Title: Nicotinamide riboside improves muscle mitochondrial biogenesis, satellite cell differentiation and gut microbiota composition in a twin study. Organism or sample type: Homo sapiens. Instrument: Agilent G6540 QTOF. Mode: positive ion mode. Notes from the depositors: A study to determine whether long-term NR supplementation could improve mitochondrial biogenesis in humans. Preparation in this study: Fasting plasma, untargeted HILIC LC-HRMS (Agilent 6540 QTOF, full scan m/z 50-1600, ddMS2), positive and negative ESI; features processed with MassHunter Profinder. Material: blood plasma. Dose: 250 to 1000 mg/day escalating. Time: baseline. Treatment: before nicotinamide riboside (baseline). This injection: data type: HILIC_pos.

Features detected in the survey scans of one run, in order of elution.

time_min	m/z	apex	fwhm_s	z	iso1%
0.24	209.162	5.2e2	5	-	-
0.24	352.324	4.6e2	6	-	-
0.24	313.331	4.1e2	9	-	-
0.25	234.222	1.0e3	5	-	-
0.25	172.097	7.5e2	10	-	-
0.25	240.201	5.5e2	6	-	-
0.25	392.288	5.2e2	12	-	-
0.26	141.103	6.2e2	11	-	-
0.26	235.133	5.7e2	8	-	-
0.26	211.171	5.4e2	9	-	-
0.26	153.103	4.8e2	8	-	-
0.26	313.327	4.5e2	9	-	-
0.26	169.133	4.4e2	7	-	-
0.26	498.401	4.3e2	8	-	-
0.26	396.332	4.0e2	5	-	-
0.26	211.145	3.8e2	9	-	-
0.27	199.130	1.3e3	10	-	-
0.27	163.129	6.3e2	11	-	-
0.27	454.372	6.1e2	13	-	-
0.27	300.200	5.1e2	14	-	-
0.27	528.435	4.8e2	12	-	-
0.27	393.318	3.9e2	8	-	-
0.28	213.143	9.3e2	8	-	-
0.28	337.142	7.9e2	10	-	-
0.28	224.131	5.3e2	10	-	-
0.28	382.380	4.4e2	14	-	-
0.29	251.156	5.8e2	7	-	-
0.29	279.163	4.2e2	6	-	-
0.31	242.221	7.8e2	11	-	-
0.31	366.370	6.8e2	8	-	-
0.31	406.203	4.5e2	7	-	-
0.31	256.174	4.0e2	5	-	-
0.31	153.139	3.8e2	9	-	-
0.32	454.377	7.0e2	7	-	-
0.33	309.297	7.5e2	5	-	-
0.33	356.078	6.1e2	4	-	-
0.33	156.139	4.4e2	9	-	-
0.33	352.318	4.2e2	6	-	-
0.33	154.086	4.0e2	7	-	-
0.34	178.159	8.8e2	8	-	-
0.34	225.195	4.4e2	11	-	-
0.35	272.233	8.3e2	4	-	-
0.35	283.177	4.6e2	6	-	-
0.36	227.173	1.5e3	7	-	-
0.36	195.185	5.8e2	7	-	-
0.36	145.075	5.3e2	6	-	-
0.36	294.252	4.1e2	5	-	-
0.37	226.124	5.4e2	3	-	-
0.37	289.291	4.5e2	2	-	-
0.37	123.055	4.4e2	13	-	-
0.37	167.118	4.1e2	9	-	-
0.37	429.340	3.8e2	5	-	-
0.38	227.210	4.3e2	10	-	-
0.39	243.207	8.0e2	15	-	-
0.39	144.138	5.0e2	13	-	-
0.39	172.955	3.8e2	6	-	-
0.40	290.283	6.2e2	4	-	-
0.45	272.224	2.0e3	5	-	-
0.45	193.158	1.8e3	3	-	-
0.45	175.148	1.1e3	5	-	-
0.46	611.496	2.2e3	3	-	-
0.46	493.389	2.2e3	3	-	-
0.46	610.324	1.8e3	3	-	-
0.46	409.370	1.7e3	6	-	-
0.46	319.285	1.7e3	3	-	-
0.46	301.217	1.4e3	4	-	-
0.46	443.350	1.3e3	5	-	-
0.46	696.350	1.2e3	5	-	-
0.47	628.502	1.9e3	5	-	-
0.47	293.211	1.6e3	3	-	-
0.47	239.162	1.6e3	4	-	-
0.47	463.339	1.4e3	2	-	-
0.48	150.128	2.2e3	4	-	-
0.48	178.160	2.2e3	2	-	-
0.48	446.249	1.4e3	2	-	-
0.48	164.143	1.1e3	6	-	-
0.49	418.237	2.1e3	3	-	-
0.49	752.376	2.1e3	5	-	-
0.49	508.310	2.0e3	2	-	-
0.49	59.049	1.7e3	4	-	-
0.49	810.413	1.2e3	4	-	-
0.50	378.212	1.6e3	2	-	-
0.50	506.260	1.4e3	3	-	-
0.50	364.198	1.1e3	2	-	-
0.51	419.232	1.9e3	6	-	-
0.51	708.348	1.5e3	3	-	-
0.51	566.286	1.1e3	4	-	-
0.51	938.461	8.7e2	2	-	-
0.51	565.567	8.6e2	3	-	-
0.52	285.125	2.2e3	2	-	-
0.52	940.471	1.9e3	2	-	-
0.52	530.283	1.9e3	7	1	35
0.52	710.361	1.5e3	3	-	-
0.52	1070.536	1.5e3	4	-	-
0.52	638.338	1.5e3	4	-	-
0.52	123.098	1.2e3	15	-	-
0.52	494.260	1.2e3	3	-	-
0.52	631.298	1.0e3	2	-	-
0.52	186.149	9.2e2	5	-	-
0.52	601.285	8.8e2	3	-	-
0.52	378.323	8.8e2	7	-	-
0.52	818.419	7.1e2	3	-	-
0.52	1068.525	6.4e2	3	-	-
0.53	666.336	2.1e3	6	-	-
0.53	840.424	2.0e3	3	-	-
0.53	433.329	2.0e3	6	-	-
0.53	768.398	1.8e3	4	-	-
0.53	884.447	1.6e3	5	-	-
0.53	838.410	1.5e3	3	1	62
0.53	882.435	1.5e3	6	1	78
0.53	754.383	1.4e3	3	-	-
0.53	896.449	1.4e3	4	-	-
0.53	968.473	1.3e3	4	-	-
0.53	615.247	1.1e3	3	-	-
0.53	282.280	1.0e3	11	-	-
0.53	129.102	1.0e3	10	-	-
0.53	733.366	9.6e2	2	-	-
0.53	391.284	8.8e2	10	-	-
0.54	898.462	2.0e3	3	1	50
0.54	205.098	1.5e3	5	-	-
0.54	970.484	1.5e3	3	-	-
0.54	1012.497	1.4e3	5	1	57
0.54	559.275	1.4e3	2	-	-
0.54	148.112	1.3e3	12	-	-
0.54	826.409	1.3e3	4	-	-
0.54	1026.511	1.3e3	3	1	52
0.54	428.337	1.2e3	13	-	-
0.54	1200.597	1.2e3	3	-	-
0.54	537.536	1.2e3	12	-	-
0.54	825.417	1.0e3	4	-	-
0.54	510.256	9.2e2	4	-	-
0.54	824.409	8.1e2	3	-	-
0.54	912.459	6.8e2	4	-	-
0.54	710.206	5.7e2	7	-	-
0.55	926.459	2.1e3	4	1	46
0.55	1028.526	2.0e3	4	1	51
0.55	1014.510	1.8e3	4	-	-
0.55	856.451	1.5e3	2	-	-
0.55	477.233	1.2e3	2	-	-
0.55	364.309	1.1e3	4	-	-
0.55	599.256	1.1e3	6	-	-
0.55	1142.557	1.1e3	5	-	-
0.55	170.120	1.1e3	9	-	-
0.55	331.192	1.0e3	5	-	-
0.55	447.311	1.0e3	3	-	-
0.55	1099.536	8.0e2	2	-	-
0.55	1316.648	7.3e2	6	-	-
0.55	152.106	7.3e2	4	-	-
0.55	890.449	6.8e2	6	-	-
0.55	262.254	6.7e2	7	-	-
0.55	325.201	6.7e2	4	-	-
0.56	169.134	2.2e3	2	-	-
0.56	607.295	2.1e3	3	-	-
0.56	226.160	1.8e3	11	-	-
0.56	256.190	1.8e3	2	-	-
0.56	1158.589	1.4e3	4	1	69
0.56	1056.522	1.3e3	5	-	-
0.56	243.287	1.1e3	10	-	-
0.56	678.329	1.0e3	6	-	-
0.56	854.431	1.0e3	5	-	-
0.56	1144.573	1.0e3	4	-	-
0.56	170.118	9.5e2	8	-	-
0.56	1100.546	9.3e2	7	-	-
0.56	956.489	8.8e2	6	-	-
0.56	819.406	8.5e2	3	-	-
0.56	842.424	8.2e2	5	-	-
0.56	59.060	7.4e2	3	-	-
0.56	948.470	6.6e2	4	-	-
0.56	1272.624	5.8e2	5	-	-
0.56	1084.530	5.7e2	4	-	-
0.56	863.432	5.4e2	2	-	-
0.56	365.345	5.1e2	7	-	-
0.57	242.175	1.3e3	4	-	-
0.57	986.515	1.0e3	2	-	-
0.57	372.346	8.7e2	4	-	-
0.57	955.475	8.2e2	4	-	-
0.57	183.113	8.1e2	7	-	-
0.57	1230.611	7.9e2	4	-	-
0.57	1086.534	7.0e2	3	-	-
0.57	234.222	6.2e2	9	-	-
0.57	319.285	6.2e2	8	-	-
0.57	372.275	6.1e2	6	-	-
0.57	142.122	5.4e2	6	-	-
0.57	601.470	5.3e2	5	-	-
0.58	468.247	9.2e2	4	-	-
0.58	1186.584	8.8e2	5	-	-
0.58	1288.649	8.8e2	4	-	-
0.58	176.143	7.5e2	8	-	-
0.58	1418.716	7.0e2	2	-	-
0.58	998.500	6.6e2	7	-	-
0.58	1114.561	6.1e2	2	-	-
0.59	867.422	8.9e2	3	1	81
0.59	984.495	8.8e2	6	-	-
0.59	1116.576	8.8e2	3	-	-
0.59	480.213	7.0e2	2	-	-
0.60	582.247	1.9e3	2	-	-
0.60	158.118	1.5e3	5	-	-
0.60	451.425	1.5e3	4	-	-
0.60	162.127	1.3e3	10	-	-
0.60	442.227	9.1e2	4	-	-
0.60	378.327	8.3e2	7	-	-
0.60	237.233	7.4e2	6	-	-
0.61	132.102	2.2e3	7	-	-
0.61	140.108	1.4e3	2	-	-
0.61	702.536	1.0e3	6	-	-
0.61	239.147	9.8e2	4	-	-
0.61	242.223	9.5e2	3	-	-
0.61	999.501	5.7e2	4	2	122
0.61	991.491	5.5e2	6	-	-
0.61	1402.687	4.3e2	5	-	-
0.62	182.191	1.7e3	3	-	-
0.62	156.103	1.2e3	6	-	-
0.62	316.321	9.6e2	6	-	-
0.62	565.567	8.3e2	5	-	-
0.62	172.096	7.3e2	3	-	-
0.62	180.106	6.1e2	4	-	-
0.62	199.183	5.2e2	4	-	-
0.62	354.338	5.0e2	5	-	-
0.62	153.101	5.0e2	6	-	-
0.63	126.091	2.1e3	4	-	-
0.63	471.176	2.0e3	4	-	-
0.63	105.954	1.5e3	5	-	-
0.63	649.249	9.6e2	6	-	-
0.63	266.222	8.9e2	9	-	-
0.63	315.133	7.8e2	3	-	-
0.63	672.528	7.4e2	8	-	-
0.63	182.154	6.6e2	5	-	-
0.63	1129.564	5.7e2	2	-	-
0.63	434.205	5.2e2	4	-	-
0.63	462.321	4.7e2	3	-	-
0.64	141.102	2.2e3	2	-	-
0.64	647.235	1.8e3	6	1	48
0.64	154.088	1.3e3	3	-	-
0.64	172.134	1.2e3	9	-	-
0.64	202.143	7.6e2	4	-	-
0.64	109.075	6.2e2	4	-	-
0.64	1065.038	5.5e2	3	-	-
0.64	122.055	4.9e2	6	-	-
0.66	226.216	1.1e3	3	-	-
0.67	1535.161	2.1e3	2	-	-
0.68	803.545	6.8e2	2	-	-
0.70	690.540	1.5e3	2	-	-
0.70	166.064	1.2e3	5	-	-
0.70	272.259	1.0e3	10	-	-
0.70	496.339	8.6e2	2	-	-
0.70	1498.120	6.5e2	2	-	-
0.71	386.327	1.8e3	3	-	-
0.71	126.091	1.8e3	6	-	-
0.71	123.055	1.4e3	7	-	-
0.72	826.596	1.9e3	4	-	-
0.72	89.060	1.2e3	4	-	-
0.72	816.614	1.0e3	7	-	-
0.72	133.085	7.5e2	5	-	-
0.72	227.172	5.4e2	4	-	-
0.73	583.255	2.1e3	2	-	-
0.73	464.386	2.0e3	2	-	-
0.73	802.594	1.8e3	4	1	48
0.73	823.633	1.1e3	4	-	-
0.73	1487.114	6.2e2	2	-	-
0.74	172.132	1.9e3	3	-	-
0.74	206.139	1.7e3	3	-	-
0.74	1524.106	1.5e3	3	-	-
0.74	821.614	1.4e3	5	-	-
0.74	213.099	1.1e3	5	-	-
0.74	453.398	1.0e3	4	-	-
0.74	599.390	9.6e2	4	-	-
0.74	300.202	8.3e2	5	-	-
0.74	825.575	8.0e2	3	-	-
0.74	237.232	6.3e2	18	-	-
0.74	825.644	4.4e2	4	-	-
0.75	139.124	1.7e3	5	-	-
0.75	1500.102	8.8e2	3	-	-
0.75	162.127	7.4e2	7	-	-
0.75	585.476	5.6e2	9	-	-
0.75	541.450	5.6e2	16	-	-
0.75	1498.087	5.2e2	3	1	103
0.76	412.307	1.5e3	2	-	-
0.76	150.127	1.4e3	6	-	-
0.76	123.116	1.3e3	2	-	-
0.76	820.524	1.1e3	11	-	-
0.76	422.331	7.9e2	4	-	-
0.76	844.525	6.4e2	5	-	-
0.76	665.246	4.7e2	9	-	-
0.76	659.513	4.6e2	6	-	-
0.76	829.551	4.5e2	5	-	-
0.77	778.545	1.8e3	5	-	-
0.77	822.624	1.1e3	5	-	-
0.77	240.159	6.5e2	6	-	-
0.77	157.135	4.6e2	4	-	-
0.78	194.117	1.7e3	20	-	-
0.78	425.361	9.3e2	4	-	-
0.78	385.306	8.5e2	5	-	-
0.78	164.074	6.8e2	4	-	-
0.79	308.295	1.7e3	18	-	-
0.79	336.319	1.2e3	15	-	-
0.79	139.050	1.2e3	3	-	-
0.79	791.582	8.7e2	5	-	-
0.79	513.418	8.1e2	18	-	-
0.79	242.222	8.1e2	16	-	-
0.79	170.154	6.1e2	11	-	-
0.79	200.166	4.5e2	8	-	-
0.80	332.262	1.8e3	2	-	-
0.80	226.159	1.5e3	41	-	-
0.80	364.248	9.2e2	5	-	-
0.80	230.176	7.3e2	5	-	-
0.80	186.128	3.8e2	6	-	-
0.81	516.416	8.5e2	13	-	-
0.81	392.284	6.1e2	5	-	-
0.81	127.086	5.8e2	7	-	-
0.81	182.080	5.5e2	4	-	-
0.81	180.138	4.0e2	4	-	-
0.82	584.262	1.3e3	10	-	-
0.82	311.314	1.3e3	20	-	-
0.82	257.175	1.0e3	4	-	-
0.82	266.222	7.6e2	16	-	-
0.82	155.118	5.2e2	22	-	-
0.83	386.291	2.0e3	4	-	-
0.83	128.071	1.3e3	2	-	-
0.83	741.529	9.2e2	6	-	-
0.83	409.370	7.5e2	9	-	-
0.83	391.339	7.4e2	7	-	-
0.83	470.384	6.5e2	7	-	-
0.83	125.090	4.6e2	4	-	-
0.83	277.197	4.2e2	2	-	-
0.84	515.413	2.2e3	18	-	-
0.84	682.365	2.1e3	5	1	34
0.84	490.353	1.7e3	5	-	-
0.84	798.609	1.0e3	3	-	-
0.84	144.101	4.0e2	8	-	-
0.86	633.255	1.7e3	6	1	59
0.86	688.522	6.2e2	13	-	-
0.86	262.251	4.7e2	6	-	-
0.87	532.439	1.9e3	18	1	53
0.87	172.133	1.8e3	3	-	-
0.87	223.118	1.6e3	3	-	-
0.87	466.354	1.3e3	5	-	-
0.87	716.520	1.2e3	4	-	-
0.87	378.322	9.6e2	9	-	-
0.87	422.347	5.5e2	6	-	-
0.87	172.170	5.0e2	6	-	-
0.87	458.348	4.9e2	3	-	-
0.88	444.367	1.9e3	4	1	42
0.88	138.091	1.8e3	4	-	-
0.88	384.347	1.8e3	16	-	-
0.88	227.176	1.6e3	6	-	-
0.88	255.159	8.3e2	3	-	-
0.88	384.274	7.2e2	7	-	-
0.88	491.359	6.4e2	5	-	-
0.88	462.320	5.3e2	10	-	-
0.88	585.476	4.4e2	3	-	-
0.88	454.371	3.9e2	7	-	-
0.89	428.337	1.1e3	17	-	-
0.89	775.576	9.9e2	9	-	-
0.89	203.065	9.8e2	6	-	-
0.89	199.127	8.9e2	11	-	-
0.89	102.092	7.8e2	3	-	-
0.89	565.567	6.9e2	18	-	-
0.89	346.132	6.2e2	14	-	-
0.89	408.331	4.2e2	8	-	-
0.90	304.228	2.1e3	3	-	-
0.90	435.235	1.8e3	5	1	28
0.90	336.217	1.1e3	4	-	-
0.90	181.133	7.6e2	19	-	-
0.90	90.935	7.4e2	13	-	-
0.90	109.076	7.4e2	10	-	-
0.90	364.142	7.0e2	11	-	-
0.90	464.336	6.6e2	4	-	-
0.90	440.384	5.2e2	21	-	-
0.91	805.619	2.1e3	6	-	-
0.91	371.325	1.2e3	4	-	-
0.91	537.535	1.2e3	19	-	-
0.91	755.362	8.0e2	4	1	43
0.91	738.355	7.9e2	5	-	-
0.91	363.310	7.8e2	15	-	-
0.91	162.127	6.1e2	20	-	-
0.91	354.337	5.1e2	13	-	-
0.91	182.986	3.9e2	5	-	-
0.91	436.306	3.8e2	2	-	-
0.92	833.651	1.3e3	5	-	-
0.92	301.118	1.2e3	15	-	-
0.92	453.344	1.2e3	3	-	-
0.92	129.102	1.1e3	15	-	-
0.92	114.055	1.1e3	23	-	-
0.92	777.585	1.1e3	5	1	60
0.92	803.606	9.8e2	5	1	76
0.92	243.134	9.7e2	14	-	-
0.92	409.372	8.4e2	32	-	-
0.92	835.665	7.8e2	5	-	-
0.92	456.332	6.9e2	4	-	-
0.92	122.054	6.6e2	6	-	-
0.92	262.254	6.1e2	8	-	-
0.92	385.350	5.8e2	19	-	-
0.92	287.237	5.1e2	6	-	-
0.92	372.274	4.7e2	9	-	-
0.92	569.303	4.3e2	2	-	-
0.92	831.635	4.3e2	2	1	75
0.93	773.648	1.2e3	7	-	-
0.93	337.143	1.1e3	11	-	-
0.93	122.081	9.9e2	4	-	-
0.93	213.127	9.2e2	6	-	-
